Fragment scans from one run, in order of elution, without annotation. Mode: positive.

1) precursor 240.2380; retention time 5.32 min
72.0457	25
80.0534	15
100.0224	12
103.0560	36
105.0738	100
107.0801	10
107.0916	11
126.0031	17
126.0416	14
127.0149	20
135.0955	11
140.0223	47
141.0235	11
155.0816	17
157.0882	11
168.0519	12
213.8431	9
227.1287	18

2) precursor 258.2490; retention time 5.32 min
57.0745	7
62.0662	8
71.0901	26
72.0470	61
85.1061	16
119.0928	9
134.1003	5
137.0621	5
145.0901	10
156.0026	7
157.0953	6
160.1171	21
167.0875	5
191.0940	7
212.2449	30
230.2562	100
232.2539	5
240.2397	47

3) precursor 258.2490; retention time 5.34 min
71.0881	36
72.0476	100
85.1065	19
129.0749	19
136.0775	9
142.0864	7
145.0917	13
148.0759	14
154.0833	10
158.1057	16
159.1171	8
160.1192	15
170.1048	8
172.1110	13
172.1402	7
212.2430	52
230.2550	55
240.2422	43

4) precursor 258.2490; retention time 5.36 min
71.0894	28
72.0473	100
140.0517	10
145.0905	26
158.0998	19
159.1056	23
160.1200	56
161.1219	12
171.1146	24
172.1167	42
197.0867	10
202.9126	16
204.1434	20
212.2454	37
230.2536	57
231.2477	11
231.2633	14
240.2374	30

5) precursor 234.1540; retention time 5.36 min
96.0873	19
105.0737	14
106.0692	51
107.0787	32
108.0861	21
120.0867	47
120.9563	13
121.0923	100
122.0993	59
123.1049	10
133.0892	20
134.1001	59
135.1026	18
136.1203	13
146.1039	10
149.1255	21
150.9229	10
159.1085	13

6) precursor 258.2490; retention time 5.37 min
71.0884	27
72.0468	63
85.1070	17
115.0575	14
129.0735	13
144.0827	29
145.0921	28
159.1102	17
160.1185	41
172.1138	9
180.9263	12
182.9222	13
212.2458	35
213.2365	15
216.1841	11
230.2543	100
231.2574	21
240.2376	48

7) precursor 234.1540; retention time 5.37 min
95.0444	18
95.0862	15
104.9629	16
105.0726	25
106.0701	14
107.0758	25
119.0743	12
120.0859	58
121.0900	60
122.0997	57
132.0835	23
132.9090	13
133.9162	16
134.0993	100
136.9028	11
148.1182	30
149.1213	45
192.1433	28

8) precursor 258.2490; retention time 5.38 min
71.0839	33
71.0901	11
72.0479	91
85.1060	11
91.0558	11
126.0857	13
144.0844	14
145.0990	15
156.9573	12
158.1034	46
160.1116	17
172.1169	27
189.1235	16
198.9361	10
212.2428	21
230.2563	100
231.2583	11
240.2546	14

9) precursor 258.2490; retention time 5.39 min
71.0889	25
72.0473	100
77.0416	11
128.1503	6
132.0808	6
137.9653	6
144.0806	14
145.0970	11
158.0994	15
159.1035	7
161.1051	7
172.1180	11
178.1188	6
180.9244	7
189.0698	9
212.2409	44
230.2535	70
240.2357	17

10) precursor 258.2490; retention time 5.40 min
71.0894	26
72.0460	74
72.0540	31
85.1032	22
91.0631	15
107.0504	23
140.0572	16
145.0889	55
158.0918	18
160.1190	19
161.1199	31
172.1159	46
200.9353	19
212.2421	47
229.1076	16
230.2546	100
240.2391	53
240.2803	26

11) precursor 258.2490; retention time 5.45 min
71.0896	42
72.0465	79
85.1038	20
106.0600	13
117.0751	11
122.1064	16
130.0604	10
160.1170	11
188.1117	11
195.1248	10
212.2415	73
213.2442	15
214.1382	9
218.0941	11
230.2517	100
231.2617	26
240.2373	18
241.2457	9

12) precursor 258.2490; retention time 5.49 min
62.0620	11
71.0881	15
72.0488	73
85.1108	9
97.0688	6
106.0661	8
140.0985	8
176.0709	7
176.1262	8
183.1189	7
187.1192	11
212.2450	35
214.2431	10
219.1105	10
230.2565	100
231.1098	15
240.2415	44
246.1244	10

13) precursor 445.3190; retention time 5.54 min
91.0570	80
93.0735	64
95.0908	39
105.0729	100
117.0735	30
119.0906	55
131.0898	65
133.1063	34
143.0896	40
145.1040	86
155.0874	43
157.1049	45
169.1045	38
171.1196	55
181.1063	31
183.1231	32
185.1402	40
195.1216	36

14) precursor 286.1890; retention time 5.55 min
128.0643	5
156.0859	31
157.0923	15
170.1016	100
171.1085	68
172.1163	19
184.1171	24
185.1226	5
198.1358	3
240.1783	4

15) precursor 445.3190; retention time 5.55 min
91.0582	90
93.0733	70
95.0894	59
105.0739	94
107.0899	50
119.0899	57
129.0743	44
131.0898	100
133.1058	63
143.0909	70
145.1041	99
157.1041	65
159.1210	41
169.1071	56
171.1214	42
181.1029	42
183.1210	50
197.1401	66

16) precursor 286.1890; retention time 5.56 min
128.0665	4
156.0857	29
157.0934	18
169.0921	3
170.1017	100
171.1092	71
172.1165	18
184.1172	23
185.1232	4
196.1181	3
197.1264	3
198.1314	4

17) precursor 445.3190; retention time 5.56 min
91.0573	65
93.0727	53
95.0889	40
105.0747	75
107.0880	38
117.0749	36
119.0909	61
131.0874	71
133.1049	58
143.0890	48
145.1038	100
155.0914	45
157.1078	58
159.1224	46
171.1214	44
181.1072	43
185.1364	45
209.1372	42

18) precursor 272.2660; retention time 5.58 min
72.0462	4
87.0473	10
212.2434	41
230.2550	100
231.2550	11
254.2526	7

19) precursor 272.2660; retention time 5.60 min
71.0907	6
86.0623	8
87.0488	14
212.2441	29
230.2546	100
231.2568	12

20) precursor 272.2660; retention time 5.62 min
71.0891	5
87.0479	12
212.2429	26
213.2430	5
230.2548	100
231.2584	15

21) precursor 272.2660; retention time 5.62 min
87.0514	6
212.2443	31
213.2453	7
230.2541	100
231.2577	15
254.2520	5

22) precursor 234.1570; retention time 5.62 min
91.0524	19
98.0096	14
106.0684	42
107.0738	14
120.0861	100
121.0920	81
122.0982	33
132.9105	29
134.0902	23
134.1019	71
146.1042	30
148.1186	51
149.1238	73
159.1093	18
162.0947	19
191.0901	16
192.1483	41
193.1444	14

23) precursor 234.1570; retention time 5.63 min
91.0551	18
106.0697	40
108.0859	20
118.0688	19
119.0727	18
120.0841	100
121.0913	76
122.0999	59
132.9088	26
134.1021	99
135.1052	19
148.1167	29
149.1233	61
159.1103	43
165.0799	21
174.1307	20
175.1389	23
192.1428	44

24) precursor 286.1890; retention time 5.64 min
128.0648	3
129.0753	5
155.0885	4
156.0857	27
157.0930	25
158.1000	3
169.0956	4
170.1014	100
171.1088	70
172.1158	24
184.1176	22
185.1217	4
240.1767	3

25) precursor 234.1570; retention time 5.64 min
92.0548	20
104.0567	22
106.0701	44
107.0789	33
120.0843	93
121.0924	100
122.1003	24
134.1017	99
134.8975	24
142.0840	19
146.0973	32
148.1172	75
149.1244	22
150.1275	32
174.1368	38
176.1150	22
192.1455	38
200.9138	16

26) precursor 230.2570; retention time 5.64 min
71.0835	20
91.0602	17
106.0701	29
107.0747	19
120.0860	35
121.0918	66
122.1008	13
134.1003	100
137.0434	13
142.0814	9
148.0917	9
148.1183	26
149.1210	20
159.1090	50
162.0975	9
189.1104	13
192.1474	29
217.1187	11

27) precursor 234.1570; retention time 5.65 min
77.0425	12
91.0592	18
94.0750	13
106.0721	26
107.0757	13
120.0843	91
121.0938	65
122.1026	20
134.1018	100
134.8985	15
143.0735	15
144.0862	19
148.1176	75
149.1245	58
158.1009	12
159.1099	37
174.1358	20
192.1431	37

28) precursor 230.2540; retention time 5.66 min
93.0756	13
94.0712	15
97.0658	9
106.0714	26
120.0853	100
121.0929	81
122.1000	17
132.0879	16
134.0974	87
146.0943	16
148.1194	61
149.1250	18
159.1082	33
164.1000	8
174.1216	16
176.1107	17
192.1404	56
204.0996	8

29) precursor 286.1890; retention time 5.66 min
91.0581	3
128.0653	5
156.0869	40
157.0913	26
158.0937	4
168.0864	4
170.1017	100
171.1077	71
172.1157	24
173.1193	5
184.1178	25
185.1181	6
196.1166	5
197.1228	8
198.1306	4
198.9367	4
210.1371	5
240.1839	6

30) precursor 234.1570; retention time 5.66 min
91.0574	8
105.0723	9
106.0695	22
107.0788	19
115.0617	11
119.0756	14
120.0841	44
121.0924	56
122.1003	38
132.9119	9
133.0830	22
134.0997	100
148.1157	50
149.1251	44
158.1007	21
184.9190	8
192.1438	35
193.1445	17

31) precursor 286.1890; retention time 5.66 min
128.0652	6
131.0839	4
142.0811	8
154.0761	5
156.0867	37
157.0943	30
168.0867	3
170.1020	91
171.1093	100
172.1164	40
183.1110	8
184.1173	28
186.1112	4
197.1249	7
198.1343	8
198.9454	4
199.9333	4
244.1282	6

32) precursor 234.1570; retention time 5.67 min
91.0588	14
106.0708	30
107.0800	12
118.0660	16
120.0853	100
121.0804	8
121.0935	39
122.0991	23
132.9082	23
134.1004	62
134.8959	6
135.1068	8
148.1163	30
149.1227	36
159.1030	16
174.1290	7
190.0817	9
192.1441	23

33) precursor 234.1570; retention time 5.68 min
77.0424	10
104.0531	10
106.0690	16
107.0776	36
119.0761	19
120.0856	68
121.0920	100
122.1003	41
134.1001	92
134.9025	10
135.1020	11
148.1157	34
149.1234	39
150.1280	11
159.1089	24
162.0955	10
192.1433	29
193.0624	12

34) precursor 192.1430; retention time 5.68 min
91.0580	12
93.0754	5
106.0703	18
107.0548	9
107.0743	14
118.0684	10
120.0833	63
121.0928	38
132.0830	5
133.0482	4
134.1009	100
135.1035	8
145.0906	6
148.1145	14
151.0579	4
158.0979	6
165.0762	9
176.0672	4

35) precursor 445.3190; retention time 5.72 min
91.0558	64
93.0734	61
95.0898	55
105.0742	100
107.0886	78
119.0897	64
131.0899	88
133.1044	59
143.0909	64
145.1058	99
147.1199	35
155.0905	37
159.1229	53
169.1067	38
183.1210	41
195.1208	39
209.1393	39
221.1372	36

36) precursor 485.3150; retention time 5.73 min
84.0413	50
119.0898	83
134.0996	42
174.0706	42
187.2227	50
188.1127	43
192.1393	57
193.1452	41
218.1141	56
259.1504	49
264.1741	100
278.0305	44
292.9795	64
293.9730	50
335.1530	47
349.1861	86
389.0360	62
408.7732	56

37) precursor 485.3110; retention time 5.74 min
81.0326	70
105.0750	100
107.0830	55
109.1022	44
120.0882	52
121.0962	63
129.0775	64
136.0667	62
165.0331	50
183.1263	36
185.1162	37
193.0990	38
200.1498	99
220.1435	44
339.2101	50
357.0024	50
358.0251	37
368.0155	63

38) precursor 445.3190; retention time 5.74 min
91.0581	56
93.0732	75
105.0737	100
107.0915	51
117.0737	68
119.0895	64
131.0907	74
133.1079	43
143.0911	64
145.1053	95
157.1077	62
169.1055	49
181.1071	40
183.1225	40
185.1391	40
195.1206	44
197.1364	35
221.1384	41

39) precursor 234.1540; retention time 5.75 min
105.0737	17
119.0779	14
120.0861	32
121.0906	100
122.1023	14
134.1024	28
134.9025	13
148.1166	38
150.9140	21
152.9054	40
153.0758	26
177.1170	16
178.0826	14
189.0754	11
192.1504	12
193.1040	13
200.9128	17
204.0973	18

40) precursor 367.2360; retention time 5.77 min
77.0400	9
79.0605	8
91.0576	100
93.0719	17
95.0528	17
103.0584	27
105.0750	14
117.0737	17
119.0531	53
119.0867	13
123.0481	21
129.0733	23
131.0917	18
141.0743	9
143.0924	10
145.1049	10
147.0485	10
167.0913	9

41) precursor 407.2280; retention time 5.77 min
107.0893	13
120.0881	6
121.0949	7
129.0746	7
130.0729	9
142.0746	6
147.0607	14
158.1070	7
202.1249	8
203.0991	10
211.1402	10
213.1008	9
217.1355	12
249.1647	8
322.1462	7
363.2010	75
364.2051	19
407.2258	100

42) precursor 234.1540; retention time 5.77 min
91.0588	20
106.0659	47
107.0800	43
118.0718	18
119.0847	18
120.0863	92
121.0922	100
134.1005	99
134.8979	19
148.1181	76
159.1084	30
160.1102	24
174.1344	55
176.1121	21
190.0810	33
192.1451	33
193.1473	20
207.1226	28

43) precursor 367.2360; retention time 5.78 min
77.0429	16
79.0584	14
91.0574	100
93.0733	11
95.0529	22
103.0573	39
105.0701	25
117.0734	17
119.0538	46
119.0929	11
123.0486	16
129.0723	14
131.0901	25
141.0729	12
145.1073	24
147.0488	11
155.0905	9
167.0929	11

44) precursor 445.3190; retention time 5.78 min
91.0578	72
93.0739	56
105.0747	92
119.0890	50
129.0752	35
131.0901	48
143.0908	61
145.1060	100
155.0911	44
157.1052	39
159.1232	32
169.1062	37
171.1195	41
181.1080	30
183.1208	32
185.1354	38
195.1219	41
197.1372	35

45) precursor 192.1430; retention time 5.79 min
91.0586	14
93.0626	7
93.0733	10
106.0691	34
107.0762	12
107.0913	6
108.0856	10
117.0723	6
118.0676	14
120.0848	66
121.0921	28
132.0855	7
134.1013	100
135.1072	9
148.1203	27
149.1226	24
159.1086	6
165.0763	10

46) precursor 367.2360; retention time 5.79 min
77.0423	17
91.0572	100
92.0598	10
95.0513	11
103.0582	39
105.0739	10
115.0589	13
117.0747	17
119.0538	65
121.0715	9
123.0475	11
129.0728	19
131.0891	17
143.0896	11
145.1040	23
147.0468	17
155.0883	14
289.8440	12

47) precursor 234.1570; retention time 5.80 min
91.0585	20
105.0736	14
106.0707	32
107.0753	27
120.0851	83
121.0928	100
122.1004	35
133.0968	9
133.8970	10
134.1003	100
135.1017	8
148.1168	39
149.1237	47
150.1341	19
151.1357	13
159.1103	14
174.1352	14
192.1463	49

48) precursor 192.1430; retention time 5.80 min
77.0436	14
78.9893	14
91.0578	49
92.0555	12
106.0694	59
107.0756	14
108.0861	25
118.0718	22
119.0769	23
120.0857	100
121.0921	63
134.1006	94
135.1082	16
144.0836	17
148.1143	24
149.1229	22
158.1027	24
165.0771	12

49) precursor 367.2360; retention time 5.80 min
77.0446	19
81.0739	16
91.0580	100
95.0508	15
103.0593	53
117.0742	28
119.0535	52
119.0867	20
128.0670	23
129.0735	27
131.0923	28
133.1053	20
141.0744	14
145.1070	20
147.0487	14
167.0904	14
181.1044	18
287.8579	17

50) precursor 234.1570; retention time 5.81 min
106.0690	27
107.0774	14
107.0875	8
119.0767	6
120.0855	100
121.0929	30
122.1009	19
132.0850	8
134.1016	72
135.1069	15
143.0793	6
146.0995	14
148.1161	55
149.1238	31
158.1009	22
159.1106	17
192.1445	32
193.1478	10

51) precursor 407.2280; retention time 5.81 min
120.0873	8
183.1047	8
197.1319	9
199.1543	12
213.0988	12
217.1224	17
230.1013	11
251.1553	9
251.2495	9
292.9838	8
297.1935	15
308.0901	25
337.1945	29
363.1840	21
363.2049	46
363.2701	11
364.1964	12
407.2273	100

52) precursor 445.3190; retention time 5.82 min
91.0579	65
93.0735	64
95.0892	40
105.0738	100
107.0886	36
117.0747	36
119.0911	58
131.0899	87
133.1053	61
143.0921	53
145.1069	57
157.1048	55
169.1057	63
171.1206	37
181.1081	31
183.1248	41
185.1389	34
195.1233	40

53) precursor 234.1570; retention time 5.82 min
106.0688	15
120.0828	61
121.0924	81
122.1011	39
134.1022	100
135.1057	21
136.0941	10
146.1007	18
148.1172	87
149.1235	45
150.1281	16
158.0952	18
159.1080	33
162.0922	11
174.1352	10
192.1434	41
193.1460	14
205.1050	11

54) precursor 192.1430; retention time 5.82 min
77.0414	11
78.9891	12
91.0579	35
105.0725	24
106.0672	41
107.0512	29
117.0607	14
118.0710	14
119.0779	16
120.0843	97
121.0901	21
122.0902	15
132.0874	15
134.1014	100
135.1071	15
148.1164	43
149.1231	11
158.0981	13

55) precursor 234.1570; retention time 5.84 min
91.0605	24
105.9029	18
106.0685	14
107.0754	31
120.0852	73
121.0935	59
122.1017	38
132.0808	16
132.9083	20
134.0991	100
136.8993	25
148.1161	47
149.1173	14
158.1040	15
160.1134	11
162.0989	46
174.1332	18
192.1439	34

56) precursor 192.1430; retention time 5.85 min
77.0420	24
80.0533	15
91.0582	42
94.0648	19
106.0678	64
107.0543	24
107.0795	34
118.0678	40
119.0773	14
120.0839	100
121.0897	19
122.0990	18
132.0849	17
134.1002	83
135.0510	20
139.0661	15
148.1185	34
149.1210	29

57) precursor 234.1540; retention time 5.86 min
91.0540	12
107.0789	81
108.0818	12
120.0844	43
120.9547	13
121.0753	22
121.0924	100
122.0999	63
132.9093	26
134.0996	42
144.0848	13
148.1125	16
149.1212	25
149.9135	16
158.0985	23
179.0913	14
192.1457	52
220.1295	12

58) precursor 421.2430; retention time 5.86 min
120.0825	66
121.0924	25
141.0926	10
144.0994	9
146.9837	100
148.1205	12
149.0032	10
152.0765	15
182.0955	13
183.1193	10
192.1427	26
203.0500	13
209.1333	13
221.0601	13
238.1482	12
321.1490	24
405.2534	14
406.2673	10

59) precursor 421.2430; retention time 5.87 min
79.0594	13
120.0714	35
120.0863	100
121.0711	12
122.1017	12
146.9897	69
148.1153	18
152.0717	16
166.0898	15
168.1026	11
182.0983	12
189.1122	11
192.1425	38
210.1293	13
221.0635	25
321.1496	19
405.2654	39
421.2435	15

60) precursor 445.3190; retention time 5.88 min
81.0729	34
91.0578	70
93.0741	58
105.0732	100
107.0890	34
117.0749	34
119.0884	56
131.0898	66
133.1063	55
143.0907	44
145.1055	91
159.1213	40
169.1050	37
183.1216	52
185.1393	37
195.1216	44
197.1383	53
209.1408	36

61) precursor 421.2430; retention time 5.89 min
109.1089	9
120.0849	100
121.0897	11
122.1038	14
141.0835	11
146.9870	46
149.1254	19
179.1215	9
182.1054	8
192.1432	62
196.1122	26
200.1473	8
212.2243	15
251.1111	9
256.1427	21
263.1691	9
276.1517	8
321.1509	18

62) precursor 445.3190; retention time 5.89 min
91.0588	51
93.0730	52
95.0880	39
105.0741	100
107.0885	39
119.0909	52
121.1040	38
131.0888	63
133.1043	43
143.0883	83
145.1052	88
147.1202	34
155.0891	34
157.1057	52
159.1207	33
169.1081	40
183.1219	51
195.1235	39

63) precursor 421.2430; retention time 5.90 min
120.0835	83
121.0915	29
134.1042	31
146.9858	70
148.1183	29
149.1250	31
157.1060	19
166.0845	15
174.1332	22
176.1139	21
192.1432	100
196.1165	22
197.1219	17
210.1278	22
221.0616	20
240.1111	18
241.1179	15
256.1400	54

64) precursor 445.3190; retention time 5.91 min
91.0553	74
93.0742	79
105.0751	95
107.0896	42
119.0897	73
129.0715	46
131.0893	73
133.1069	69
143.0905	81
145.1068	100
147.1219	45
157.1044	44
159.1217	79
169.1042	47
181.1047	45
185.1315	44
195.1236	84
209.1367	43

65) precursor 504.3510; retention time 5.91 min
87.0422	2
137.0729	56
138.0761	3
248.1027	2
254.1568	2
362.2581	2
390.2520	2
404.1819	2
407.2981	2
458.1793	3
486.3345	3
504.3506	100

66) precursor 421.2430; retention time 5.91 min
95.0865	32
119.0720	35
120.0852	100
121.0937	27
149.1147	61
149.1270	35
150.1278	35
159.1138	34
176.1114	41
192.1441	93
193.1463	33
195.1080	40
196.1185	43
210.1397	59
221.0574	23
256.1408	83
290.1764	23
321.1538	39

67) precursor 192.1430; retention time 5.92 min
79.0582	13
91.0574	15
92.0583	11
105.0758	18
106.0695	58
107.0551	19
107.0789	20
119.0867	11
120.0853	99
121.0904	14
122.1036	20
134.1015	100
143.0762	16
148.1189	34
152.0666	19
159.1023	11
165.0721	33
178.0800	11

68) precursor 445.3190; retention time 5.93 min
91.0582	43
93.0743	40
105.0735	100
107.0886	42
119.0892	43
129.0730	33
131.0890	55
133.1047	32
143.0890	33
145.1055	58
155.0919	32
157.1044	56
159.1226	30
169.1035	32
183.1212	68
185.1377	30
197.1370	33
237.1695	29

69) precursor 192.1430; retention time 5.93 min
77.0418	9
78.9850	22
91.0587	17
94.0656	8
105.0779	10
106.0697	23
107.0561	14
107.0793	11
108.0830	16
119.0760	14
120.0835	53
121.0928	12
134.1022	100
134.1323	8
148.1178	13
152.0698	9
163.0583	16
165.0722	11

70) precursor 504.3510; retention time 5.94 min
137.0727	53
138.0769	2
248.1091	3
390.2711	2
486.3455	4
504.3519	100

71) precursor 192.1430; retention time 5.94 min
78.9863	40
93.0683	19
104.0580	14
106.0713	31
107.0513	45
107.0746	37
108.0816	14
118.0672	12
119.0759	12
120.0841	50
121.0913	63
133.0936	17
134.1028	100
150.0510	20
150.0688	14
151.0560	13
178.0846	15
181.0964	21

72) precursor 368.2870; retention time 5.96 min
77.0355	39
79.0586	100
84.0843	66
91.0575	46
95.0902	43
106.0756	32
108.0851	51
111.0517	35
148.1168	30
163.1305	37
167.1432	79
170.0763	35
201.0956	42
269.8443	31
270.8531	31
280.0930	37
287.8595	40
324.3341	40

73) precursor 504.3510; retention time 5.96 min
137.0728	52
138.0782	2
248.1090	2
390.2678	2
486.3398	5
504.3515	100

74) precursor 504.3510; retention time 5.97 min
137.0733	27
138.0773	2
248.1091	1
249.0953	1
259.2132	1
362.2745	1
390.2663	2
486.3376	5
487.3368	1
504.3503	100
